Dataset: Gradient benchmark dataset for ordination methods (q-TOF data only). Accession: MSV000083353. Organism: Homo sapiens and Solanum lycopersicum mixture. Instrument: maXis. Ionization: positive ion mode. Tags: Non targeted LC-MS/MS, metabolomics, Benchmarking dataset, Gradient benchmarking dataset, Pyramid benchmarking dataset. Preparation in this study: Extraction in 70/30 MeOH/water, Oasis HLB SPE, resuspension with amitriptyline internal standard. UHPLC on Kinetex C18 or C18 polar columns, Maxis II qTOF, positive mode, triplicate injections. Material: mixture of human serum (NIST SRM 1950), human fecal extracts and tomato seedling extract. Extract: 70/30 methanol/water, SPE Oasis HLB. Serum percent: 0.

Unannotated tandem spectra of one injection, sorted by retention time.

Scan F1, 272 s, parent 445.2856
m=427.284;h=100
m=409.273;h=39
m=227.144;h=29
m=428.287;h=27
m=173.095;h=26
m=301.178;h=25
m=331.225;h=22
m=183.113;h=20
m=245.152;h=18
m=283.170;h=18
m=311.199;h=17
m=185.131;h=17
m=181.121;h=17
m=183.135;h=16
m=265.161;h=16
m=391.264;h=16
m=191.140;h=15
m=193.121;h=15

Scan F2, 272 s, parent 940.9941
m=187.107;h=100
m=129.101;h=22
m=467.274;h=19
m=188.108;h=15
m=495.308;h=14
m=209.089;h=7
m=298.139;h=7
m=243.131;h=7
m=86.096;h=6
m=496.311;h=6
m=300.154;h=6
m=445.301;h=6
m=495.212;h=6
m=316.157;h=5
m=497.312;h=5
m=181.098;h=5
m=500.285;h=5
m=120.079;h=5

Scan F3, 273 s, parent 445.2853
m=427.283;h=100
m=409.272;h=57
m=428.287;h=32
m=227.142;h=30
m=331.226;h=29
m=173.096;h=29
m=301.179;h=23
m=265.158;h=23
m=391.261;h=22
m=165.127;h=22
m=183.117;h=20
m=181.121;h=20
m=311.198;h=20
m=283.168;h=19
m=109.063;h=18
m=185.132;h=18
m=245.153;h=18
m=410.277;h=17

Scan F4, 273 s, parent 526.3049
m=309.257;h=100
m=355.262;h=43
m=145.100;h=31
m=310.260;h=27
m=337.252;h=25
m=199.148;h=16
m=201.164;h=12
m=149.132;h=12
m=213.163;h=12
m=215.178;h=11
m=356.264;h=10
m=373.273;h=8
m=227.178;h=8
m=245.155;h=8
m=319.241;h=8
m=147.115;h=7
m=338.255;h=7
m=227.142;h=6

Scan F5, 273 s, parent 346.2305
m=123.042;h=100
m=149.056;h=19
m=163.074;h=15
m=145.068;h=10
m=124.052;h=8
m=254.248;h=7
m=107.046;h=7
m=117.066;h=7
m=95.048;h=7
m=133.068;h=6
m=189.090;h=6
m=245.159;h=6
m=119.088;h=6
m=236.086;h=6
m=199.114;h=6
m=80.056;h=5
m=137.093;h=5
m=231.056;h=5

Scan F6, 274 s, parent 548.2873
m=530.287;h=100
m=512.272;h=36
m=252.161;h=25
m=531.296;h=25
m=510.101;h=22
m=513.295;h=18
m=532.296;h=17
m=180.099;h=17
m=494.001;h=16
m=189.163;h=15
m=546.350;h=13
m=191.139;h=13
m=309.256;h=12
m=233.101;h=12
m=413.269;h=12
m=107.085;h=12
m=545.349;h=12
m=362.166;h=12

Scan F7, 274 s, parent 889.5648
m=445.294;h=100
m=446.297;h=26
m=331.226;h=26
m=427.284;h=20
m=332.228;h=6
m=409.273;h=5
m=313.217;h=5
m=295.207;h=5
m=447.300;h=4
m=428.287;h=4

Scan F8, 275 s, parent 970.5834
m=526.317;h=100
m=355.262;h=54
m=309.257;h=49
m=527.318;h=32
m=373.275;h=25
m=337.249;h=17
m=445.295;h=16
m=310.259;h=15
m=548.294;h=9
m=446.298;h=9
m=356.271;h=8
m=508.305;h=6
m=528.319;h=5
m=245.160;h=5
m=374.273;h=4
m=492.299;h=4

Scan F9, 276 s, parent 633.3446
m=144.100;h=100
m=130.085;h=54
m=164.037;h=46
m=183.064;h=45
m=274.109;h=37
m=411.251;h=34
m=85.025;h=33
m=145.098;h=30
m=412.256;h=29
m=119.085;h=29
m=131.084;h=28
m=159.117;h=26
m=472.338;h=25
m=456.320;h=25
m=148.096;h=24
m=109.098;h=24
m=122.024;h=23
m=185.133;h=23

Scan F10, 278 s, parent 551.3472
m=180.101;h=100
m=136.110;h=34
m=259.182;h=25
m=181.101;h=12
m=301.191;h=9
m=426.275;h=7
m=260.183;h=7
m=182.104;h=4
m=134.096;h=4
m=427.283;h=4

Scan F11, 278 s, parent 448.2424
m=132.010;h=100
m=413.300;h=36
m=388.229;h=34
m=159.116;h=34
m=287.200;h=32
m=402.246;h=30
m=145.101;h=30
m=131.084;h=25
m=133.100;h=22
m=187.148;h=20
m=116.069;h=20
m=119.083;h=19
m=185.130;h=19
m=189.162;h=18
m=105.068;h=18
m=161.132;h=18
m=315.227;h=17
m=157.101;h=16

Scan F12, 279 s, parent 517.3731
m=487.377;h=100
m=515.370;h=77
m=184.071;h=74
m=488.383;h=54
m=264.270;h=38
m=141.066;h=17
m=449.259;h=15
m=459.339;h=13
m=161.126;h=12
m=485.365;h=12
m=514.357;h=11
m=125.002;h=10
m=489.377;h=10
m=490.268;h=9
m=207.028;h=9
m=211.109;h=8
m=223.168;h=8
m=149.059;h=8

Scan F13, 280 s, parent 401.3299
m=115.085;h=100
m=116.070;h=48
m=366.301;h=17
m=133.971;h=17
m=161.130;h=16
m=383.319;h=14
m=133.095;h=13
m=149.133;h=13
m=141.065;h=12
m=121.097;h=11
m=145.061;h=10
m=115.959;h=9
m=97.078;h=9
m=110.104;h=8
m=187.146;h=8
m=189.999;h=8
m=158.079;h=8
m=331.959;h=8

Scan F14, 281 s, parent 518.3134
m=184.072;h=100
m=104.105;h=15
m=185.076;h=6
m=124.998;h=5
m=86.094;h=4

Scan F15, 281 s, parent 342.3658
m=186.220;h=100
m=202.215;h=48
m=184.204;h=18
m=187.222;h=12
m=291.052;h=9
m=109.065;h=8
m=204.217;h=8
m=161.097;h=8
m=159.092;h=7

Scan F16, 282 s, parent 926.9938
m=484.222;h=100
m=371.138;h=90
m=187.107;h=74
m=583.289;h=47
m=485.224;h=44
m=171.114;h=35
m=274.087;h=34
m=723.354;h=29
m=211.144;h=22
m=456.223;h=21
m=584.309;h=18
m=670.314;h=15
m=372.138;h=15
m=652.302;h=14
m=343.139;h=14
m=671.328;h=13
m=384.220;h=13
m=203.136;h=13

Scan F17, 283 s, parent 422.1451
m=270.140;h=100
m=284.155;h=24
m=271.142;h=18
m=344.176;h=12
m=256.123;h=9
m=342.161;h=9
m=242.107;h=7
m=201.081;h=4
m=285.160;h=4

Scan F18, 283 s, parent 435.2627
m=375.250;h=100
m=399.326;h=33
m=433.255;h=32
m=191.105;h=29
m=145.097;h=25
m=333.240;h=24
m=213.167;h=23
m=331.222;h=23
m=283.242;h=20
m=131.085;h=19
m=373.236;h=19
m=377.272;h=18
m=381.311;h=18
m=105.071;h=17
m=125.019;h=16
m=271.200;h=16
m=321.162;h=16
m=295.162;h=16

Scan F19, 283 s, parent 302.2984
m=302.302;h=100
m=284.296;h=18
m=258.279;h=12
m=173.130;h=12
m=119.082;h=8
m=93.067;h=8
m=106.083;h=8
m=102.089;h=7
m=285.295;h=7
m=154.072;h=6
m=189.163;h=6
m=133.015;h=6
m=88.072;h=6

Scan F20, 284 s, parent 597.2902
m=337.273;h=100
m=338.276;h=26
m=155.010;h=22
m=263.237;h=13
m=98.982;h=12
m=261.038;h=10
m=109.099;h=8
m=95.083;h=7
m=173.020;h=6
m=339.280;h=6
m=317.063;h=5
m=245.224;h=5
m=335.075;h=4
m=175.145;h=4

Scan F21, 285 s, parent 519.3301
m=141.064;h=100
m=264.267;h=80
m=184.071;h=40
m=517.384;h=37
m=517.354;h=30
m=252.268;h=28
m=417.311;h=18
m=265.269;h=18
m=367.217;h=11
m=202.012;h=11
m=184.009;h=10
m=517.278;h=9
m=139.108;h=9
m=516.372;h=9
m=459.317;h=9
m=142.069;h=8
m=282.281;h=8
m=192.041;h=8

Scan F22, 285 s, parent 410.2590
m=238.253;h=100
m=256.264;h=21
m=239.255;h=17
m=151.072;h=12
m=339.222;h=9
m=250.251;h=9
m=175.111;h=8
m=238.206;h=7
m=171.121;h=7
m=149.129;h=6
m=336.220;h=6
m=156.079;h=6
m=312.198;h=6
m=331.213;h=5
m=169.088;h=5
m=337.202;h=5
m=95.044;h=5
m=155.065;h=5

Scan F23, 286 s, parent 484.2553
m=299.257;h=100
m=155.007;h=28
m=300.258;h=20
m=98.982;h=16
m=312.254;h=14
m=189.128;h=14
m=210.115;h=12
m=225.220;h=11
m=166.054;h=10
m=336.290;h=10
m=152.073;h=9
m=123.040;h=8
m=225.046;h=8
m=299.219;h=8
m=482.336;h=8
m=173.019;h=7
m=161.132;h=7
m=135.079;h=7

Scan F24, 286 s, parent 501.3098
m=499.322;h=100
m=378.260;h=61
m=351.256;h=46
m=205.122;h=40
m=241.134;h=39
m=210.110;h=38
m=337.266;h=35
m=100.076;h=35
m=239.198;h=35
m=248.107;h=35
m=105.069;h=34
m=81.070;h=33
m=137.089;h=33
m=169.129;h=33
m=180.106;h=32
m=313.149;h=32
m=173.133;h=31
m=153.035;h=31

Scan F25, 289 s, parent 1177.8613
m=357.278;h=100
m=358.281;h=25
m=375.288;h=17
m=785.591;h=11
m=339.267;h=6
m=786.595;h=5
m=376.292;h=4

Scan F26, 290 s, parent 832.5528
m=299.257;h=100
m=440.276;h=59
m=422.267;h=19
m=300.260;h=17
m=441.272;h=16
m=155.009;h=15
m=229.046;h=9
m=357.277;h=9
m=379.223;h=8
m=173.018;h=6
m=401.339;h=6
m=268.262;h=6
m=216.063;h=5
m=423.267;h=5

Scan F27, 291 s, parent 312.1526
m=169.064;h=100
m=141.069;h=82
m=227.070;h=41
m=197.058;h=26
m=199.075;h=25
m=170.067;h=15
m=131.047;h=13
m=103.052;h=10
m=142.072;h=10
m=228.073;h=6
m=138.089;h=5
m=112.074;h=4

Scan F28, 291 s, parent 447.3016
m=315.231;h=100
m=429.300;h=61
m=411.289;h=60
m=297.221;h=56
m=187.147;h=34
m=173.131;h=34
m=133.099;h=33
m=316.233;h=24
m=159.116;h=23
m=145.099;h=23
m=279.211;h=22
m=412.292;h=20
m=185.132;h=19
m=333.242;h=17
m=430.305;h=16
m=215.144;h=15
m=171.116;h=14
m=298.224;h=13

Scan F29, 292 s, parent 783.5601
m=357.278;h=100
m=355.261;h=60
m=373.273;h=25
m=358.282;h=22
m=337.251;h=21
m=356.266;h=17
m=339.267;h=8
m=195.137;h=7
m=374.275;h=7
m=338.255;h=5
m=175.147;h=4

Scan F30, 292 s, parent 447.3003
m=315.231;h=100
m=411.289;h=72
m=429.299;h=65
m=297.222;h=52
m=187.148;h=52
m=173.131;h=42
m=133.100;h=33
m=316.233;h=25
m=279.210;h=25
m=145.100;h=24
m=163.110;h=18
m=430.302;h=17
m=412.293;h=17
m=161.131;h=17
m=185.132;h=17
m=171.116;h=16
m=159.116;h=16
m=215.144;h=15

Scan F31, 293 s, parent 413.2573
m=413.263;h=100
m=355.259;h=14
m=337.249;h=13
m=213.163;h=12
m=133.101;h=10
m=159.118;h=9
m=185.131;h=9
m=145.100;h=9
m=397.324;h=8
m=121.099;h=8
m=203.179;h=7
m=105.066;h=7
m=135.113;h=6
m=357.275;h=6
m=247.164;h=6
m=209.074;h=6
m=187.146;h=6
m=243.175;h=6

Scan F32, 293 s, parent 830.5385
m=299.258;h=100
m=440.276;h=53
m=300.260;h=20
m=422.265;h=17
m=155.009;h=11
m=441.275;h=9
m=379.222;h=7
m=268.262;h=5
m=229.049;h=4

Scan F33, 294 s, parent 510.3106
m=137.106;h=100
m=339.271;h=54
m=201.162;h=41
m=236.091;h=39
m=475.369;h=38
m=215.180;h=37
m=177.126;h=21
m=159.117;h=21
m=175.146;h=21
m=492.311;h=18
m=121.101;h=17
m=229.159;h=17
m=469.287;h=17
m=218.078;h=17
m=330.166;h=16
m=189.163;h=16
m=493.379;h=15
m=199.151;h=15

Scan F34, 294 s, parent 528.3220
m=492.311;h=100
m=236.092;h=98
m=177.126;h=69
m=339.266;h=66
m=175.147;h=63
m=215.181;h=55
m=201.163;h=55
m=161.131;h=50
m=218.082;h=42
m=135.114;h=38
m=187.145;h=36
m=147.114;h=36
m=149.129;h=32
m=290.139;h=32
m=321.259;h=31
m=133.099;h=27
m=340.274;h=27
m=189.123;h=27

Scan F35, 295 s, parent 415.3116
m=397.309;h=100
m=145.100;h=42
m=159.116;h=38
m=213.166;h=35
m=398.312;h=32
m=227.179;h=30
m=199.146;h=30
m=147.115;h=28
m=254.201;h=23
m=215.179;h=21
m=255.208;h=20
m=105.068;h=19
m=171.114;h=18
m=173.131;h=17
m=239.178;h=17
m=241.191;h=17
m=133.102;h=16
m=161.131;h=16

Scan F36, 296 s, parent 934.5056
m=484.224;h=100
m=187.105;h=87
m=371.139;h=81
m=597.304;h=50
m=171.110;h=29
m=343.143;h=28
m=485.223;h=25
m=456.228;h=22
m=737.367;h=20
m=242.150;h=19
m=274.082;h=19
m=684.341;h=18
m=129.102;h=15
m=209.091;h=14
m=211.142;h=14
m=598.312;h=13
m=359.228;h=13
m=260.162;h=12

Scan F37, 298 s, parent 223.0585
m=209.010;h=100
m=191.000;h=72
m=207.033;h=69
m=169.036;h=27
m=192.000;h=22
m=196.976;h=22
m=210.011;h=22
m=214.986;h=17
m=138.116;h=17

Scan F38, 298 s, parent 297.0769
m=267.000;h=100
m=283.028;h=94
m=225.040;h=48
m=284.031;h=33
m=265.021;h=32
m=267.997;h=30
m=281.050;h=22
m=285.028;h=22
m=268.996;h=20
m=226.040;h=18
m=227.023;h=18
m=248.986;h=13
m=223.026;h=12
m=209.019;h=9
m=264.993;h=9
m=107.092;h=7
m=171.117;h=6
m=141.133;h=6

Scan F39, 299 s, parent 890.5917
m=299.258;h=100
m=440.275;h=76
m=422.265;h=24
m=300.261;h=23
m=441.280;h=16
m=379.220;h=10
m=216.065;h=8
m=423.271;h=5
m=268.260;h=4

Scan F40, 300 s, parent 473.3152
m=201.161;h=100
m=196.061;h=86
m=191.178;h=58
m=187.147;h=57
m=203.178;h=52
m=147.116;h=46
m=145.100;h=42
m=299.262;h=38
m=133.101;h=35
m=178.054;h=33
m=215.179;h=33
m=175.147;h=30
m=109.101;h=30
m=161.130;h=30
m=177.163;h=29
m=189.163;h=27
m=229.194;h=26
m=135.116;h=25

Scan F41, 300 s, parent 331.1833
m=215.106;h=100
m=285.184;h=48
m=225.126;h=34
m=267.173;h=32
m=191.106;h=27
m=197.096;h=25
m=243.138;h=23
m=173.059;h=22
m=229.121;h=18
m=216.109;h=16
m=205.121;h=11
m=203.106;h=10
m=217.122;h=10
m=286.188;h=10
m=183.079;h=8
m=149.058;h=7
m=200.082;h=7
m=245.152;h=7

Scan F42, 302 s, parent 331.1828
m=215.106;h=100
m=285.184;h=44
m=267.173;h=35
m=225.127;h=28
m=197.095;h=25
m=191.106;h=25
m=243.137;h=23
m=173.059;h=22
m=229.121;h=16
m=216.110;h=16
m=203.105;h=10
m=205.121;h=10
m=217.121;h=10
m=286.188;h=8
m=183.079;h=8
m=187.074;h=7
m=200.082;h=7
m=149.059;h=7

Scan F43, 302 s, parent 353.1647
m=307.166;h=100
m=261.220;h=24
m=308.170;h=19
m=131.082;h=18
m=135.117;h=16
m=121.104;h=15
m=95.083;h=14
m=107.082;h=14
m=93.065;h=11
m=123.117;h=11
m=187.142;h=10
m=245.166;h=10
m=109.099;h=10
m=146.106;h=9
m=309.183;h=9
m=117.071;h=8
m=133.100;h=8
m=149.132;h=7

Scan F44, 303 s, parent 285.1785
m=215.106;h=100
m=197.094;h=57
m=173.057;h=52
m=225.126;h=36
m=200.083;h=34
m=187.072;h=20
m=169.066;h=20
m=169.101;h=20
m=209.095;h=18
m=229.120;h=18
m=174.067;h=18
m=267.172;h=17
m=187.109;h=15
m=216.110;h=14
m=201.090;h=12
m=182.072;h=12
m=183.085;h=11
m=205.125;h=11

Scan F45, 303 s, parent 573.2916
m=313.272;h=100
m=314.276;h=22
m=155.010;h=13
m=239.236;h=5
m=98.982;h=4

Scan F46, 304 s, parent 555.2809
m=155.009;h=100
m=313.271;h=24
m=98.982;h=13
m=239.235;h=10
m=314.275;h=7
m=95.085;h=4
m=243.028;h=4
m=317.056;h=4

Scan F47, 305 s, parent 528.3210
m=492.309;h=100
m=339.267;h=51
m=236.091;h=35
m=493.313;h=34
m=215.179;h=26
m=321.256;h=24
m=229.158;h=17
m=201.163;h=16
m=340.270;h=14
m=161.131;h=13
m=211.148;h=13
m=218.081;h=12
m=135.115;h=12
m=147.115;h=11
m=149.131;h=11
m=229.194;h=10
m=154.049;h=10
m=177.126;h=9

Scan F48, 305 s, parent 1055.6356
m=492.310;h=100
m=510.320;h=36
m=493.313;h=31
m=528.331;h=28
m=511.324;h=10
m=529.334;h=9
m=339.266;h=9
m=494.318;h=5

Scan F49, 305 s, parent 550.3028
m=532.303;h=100
m=533.305;h=35
m=548.270;h=19
m=492.311;h=16
m=493.316;h=8
m=514.289;h=8
m=522.286;h=7
m=339.269;h=7
m=236.093;h=6
m=534.314;h=6
m=340.271;h=6
m=520.268;h=6
m=504.278;h=5
m=215.179;h=5
m=548.366;h=5
m=515.296;h=4
m=133.100;h=4
m=180.100;h=4

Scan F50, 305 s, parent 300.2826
m=282.277;h=100
m=252.267;h=48
m=264.266;h=45
m=253.268;h=13
m=109.097;h=11
m=95.080;h=11
m=160.102;h=10
m=265.270;h=10
m=147.113;h=9
m=107.083;h=9
m=93.069;h=8
m=238.250;h=8
m=283.278;h=8
m=91.053;h=8
m=135.114;h=7
m=213.162;h=7
m=173.105;h=7
m=157.102;h=7

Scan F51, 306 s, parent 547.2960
m=532.301;h=100
m=492.313;h=47
m=339.265;h=22
m=184.073;h=20
m=135.116;h=16
m=530.283;h=15
m=340.275;h=13
m=175.145;h=13
m=95.085;h=12
m=215.177;h=12
m=236.087;h=12
m=545.345;h=11
m=321.262;h=11
m=161.130;h=10
m=493.316;h=9
m=504.281;h=9
m=533.305;h=8
m=163.144;h=8

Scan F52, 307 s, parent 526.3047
m=492.310;h=100
m=339.266;h=61
m=236.091;h=53
m=321.257;h=34
m=215.179;h=31
m=493.313;h=30
m=337.251;h=24
m=229.158;h=22
m=211.148;h=20
m=201.164;h=19
m=218.081;h=18
m=149.131;h=18
m=159.115;h=17
m=229.196;h=16
m=147.116;h=15
m=136.037;h=15
m=213.163;h=15
m=177.127;h=14

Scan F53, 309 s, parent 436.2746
m=264.267;h=100
m=282.277;h=43
m=436.278;h=20
m=433.257;h=18
m=373.225;h=18
m=109.099;h=16
m=155.009;h=12
m=283.284;h=11
m=418.282;h=10
m=151.076;h=9
m=110.097;h=9
m=333.232;h=8
m=362.251;h=8
m=202.173;h=8
m=419.276;h=8
m=256.219;h=8
m=177.113;h=8
m=355.215;h=8

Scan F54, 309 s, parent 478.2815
m=337.271;h=100
m=165.088;h=71
m=205.124;h=22
m=338.279;h=21
m=306.277;h=20
m=123.115;h=20
m=400.249;h=16
m=263.239;h=10
m=149.096;h=10
m=129.097;h=8
m=109.100;h=8
m=216.060;h=8
m=166.091;h=8
m=382.237;h=7
m=121.100;h=7
m=383.236;h=7
m=135.118;h=7
m=203.182;h=6

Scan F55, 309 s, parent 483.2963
m=333.238;h=100
m=324.287;h=49
m=184.073;h=48
m=233.151;h=37
m=205.122;h=31
m=187.145;h=29
m=104.106;h=26
m=481.314;h=26
m=191.106;h=22
m=337.260;h=20
m=151.079;h=20
m=233.057;h=20
m=481.367;h=19
m=95.088;h=18
m=192.111;h=16
m=334.241;h=16
m=338.281;h=16
m=149.097;h=15

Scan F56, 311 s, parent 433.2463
m=431.237;h=100
m=331.221;h=52
m=147.118;h=20
m=110.065;h=17
m=93.066;h=17
m=355.223;h=17
m=135.082;h=16
m=255.203;h=16
m=312.168;h=16
m=175.111;h=15
m=418.244;h=15
m=264.267;h=15
m=175.142;h=13
m=273.215;h=13
m=332.233;h=12
m=375.245;h=12
m=376.261;h=12
m=161.132;h=11

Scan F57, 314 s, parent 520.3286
m=184.072;h=100
m=104.105;h=16
m=185.076;h=6
m=124.998;h=5

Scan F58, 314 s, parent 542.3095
m=483.247;h=100
m=104.105;h=28
m=484.252;h=24
m=146.980;h=19
m=337.273;h=16
m=338.275;h=6
m=485.254;h=4
m=473.197;h=4

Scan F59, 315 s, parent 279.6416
m=184.072;h=100
m=216.978;h=48
m=104.105;h=39
m=190.965;h=37
m=136.929;h=25
m=198.965;h=24
m=172.952;h=23
m=124.998;h=22
m=228.978;h=21
m=154.941;h=21
m=112.989;h=18
m=149.012;h=16
m=162.947;h=14
m=180.957;h=14
m=185.076;h=8
m=210.971;h=8
m=166.060;h=8
m=86.097;h=8

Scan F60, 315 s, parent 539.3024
m=483.248;h=100
m=104.105;h=48
m=146.981;h=23
m=337.273;h=21
m=473.197;h=11
m=502.330;h=11
m=184.071;h=8
m=337.207;h=7
m=484.250;h=5
m=240.099;h=4

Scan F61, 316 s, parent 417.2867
m=145.060;h=100
m=237.220;h=67
m=106.048;h=53
m=266.249;h=36
m=121.100;h=27
m=116.033;h=24
m=219.212;h=21
m=238.222;h=18
m=135.117;h=17
m=149.134;h=14
m=312.258;h=13
m=161.131;h=12
m=163.069;h=12
m=131.082;h=10
m=381.271;h=10
m=215.177;h=10
m=93.068;h=9
m=284.254;h=9

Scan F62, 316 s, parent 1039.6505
m=520.337;h=100
m=184.072;h=35
m=521.343;h=28
m=104.105;h=26
m=502.334;h=8
m=542.322;h=7
m=1039.666;h=7
m=483.259;h=4

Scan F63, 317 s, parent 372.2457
m=123.043;h=100
m=131.048;h=40
m=149.057;h=37
m=137.023;h=21
m=163.074;h=18
m=103.056;h=11
m=133.065;h=11
m=145.067;h=10
m=145.099;h=10
m=175.075;h=9
m=177.126;h=8
m=150.061;h=8
m=95.085;h=7
m=149.089;h=7
m=93.072;h=7
m=250.213;h=7
m=183.117;h=7
m=107.045;h=7

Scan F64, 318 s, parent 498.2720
m=313.272;h=100
m=314.277;h=24
m=144.080;h=18
m=98.981;h=14
m=326.269;h=12
m=155.012;h=12
m=173.018;h=12
m=165.090;h=8
m=184.075;h=7
m=239.237;h=6
m=337.270;h=6
m=280.264;h=5

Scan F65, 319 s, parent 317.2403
m=187.111;h=100
m=227.145;h=22
m=171.080;h=21
m=131.084;h=19
m=119.082;h=16
m=199.113;h=14
m=173.093;h=14
m=146.067;h=13
m=172.084;h=13
m=159.112;h=12
m=157.102;h=12
m=93.064;h=10
m=145.097;h=10
m=213.127;h=9
m=91.053;h=8
m=147.080;h=8
m=201.125;h=7
m=174.145;h=6

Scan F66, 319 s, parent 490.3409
m=104.105;h=100
m=196.058;h=98
m=178.050;h=35
m=472.309;h=29
m=85.027;h=28
m=132.099;h=28
m=372.254;h=17
m=165.091;h=16
m=487.342;h=16
m=197.063;h=15
m=173.132;h=15
m=473.303;h=14
m=328.265;h=14
m=341.110;h=13
m=488.352;h=13
m=133.103;h=12
m=98.972;h=12
m=132.043;h=11

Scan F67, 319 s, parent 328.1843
m=131.047;h=100
m=103.052;h=40
m=161.059;h=24
m=152.105;h=15
m=132.051;h=14
m=91.052;h=9
m=167.130;h=8
m=187.072;h=6
m=93.069;h=6
m=107.086;h=5

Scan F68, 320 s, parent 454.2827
m=313.272;h=100
m=314.277;h=23
m=155.010;h=20
m=257.249;h=10
m=282.278;h=6
m=95.083;h=5
m=239.237;h=4
m=98.982;h=4
m=175.113;h=4

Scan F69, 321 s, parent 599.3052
m=339.288;h=100
m=340.293;h=20
m=155.009;h=16
m=265.250;h=8
m=341.294;h=5
m=335.072;h=4
m=261.038;h=4
m=109.101;h=4

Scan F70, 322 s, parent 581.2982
m=155.009;h=100
m=339.288;h=32
m=98.983;h=18
m=247.239;h=11
m=135.116;h=11
m=340.289;h=11
m=265.254;h=10
m=165.163;h=8
m=123.119;h=8
m=181.082;h=7
m=317.060;h=7
m=111.116;h=7
m=199.121;h=7
m=243.027;h=6
m=119.086;h=6
m=153.052;h=6
m=168.096;h=6
m=475.217;h=6

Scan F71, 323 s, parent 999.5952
m=437.305;h=100
m=187.147;h=61
m=191.177;h=60
m=235.132;h=60
m=481.294;h=53
m=201.163;h=52
m=203.178;h=49
m=435.286;h=41
m=391.297;h=40
m=439.319;h=37
m=453.298;h=35
m=419.292;h=34
m=189.161;h=28
m=438.305;h=27
m=455.315;h=25
m=173.133;h=24
m=411.325;h=23
m=247.172;h=21

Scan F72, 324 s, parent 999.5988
m=437.304;h=100
m=235.132;h=61
m=201.163;h=49
m=187.148;h=40
m=391.299;h=38
m=455.316;h=33
m=481.294;h=30
m=453.299;h=29
m=435.288;h=25
m=438.306;h=24
m=191.179;h=24
m=173.131;h=22
m=419.292;h=22
m=409.309;h=21
m=203.179;h=21
m=189.164;h=18
m=439.320;h=16
m=175.148;h=15

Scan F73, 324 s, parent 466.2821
m=325.273;h=100
m=151.074;h=71
m=294.275;h=27
m=191.108;h=23
m=205.117;h=18
m=348.254;h=17
m=149.009;h=12
m=187.143;h=11
m=295.289;h=10
m=349.252;h=9
m=326.271;h=9
m=219.141;h=9
m=429.382;h=8
m=163.147;h=8
m=172.062;h=8
m=275.157;h=8
m=169.097;h=8
m=448.323;h=8

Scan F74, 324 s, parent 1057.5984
m=155.069;h=100
m=339.290;h=81
m=203.101;h=60
m=541.315;h=58
m=453.303;h=47
m=511.211;h=45
m=165.092;h=41
m=179.120;h=36
m=439.346;h=36
m=138.125;h=36
m=111.109;h=35
m=423.289;h=33
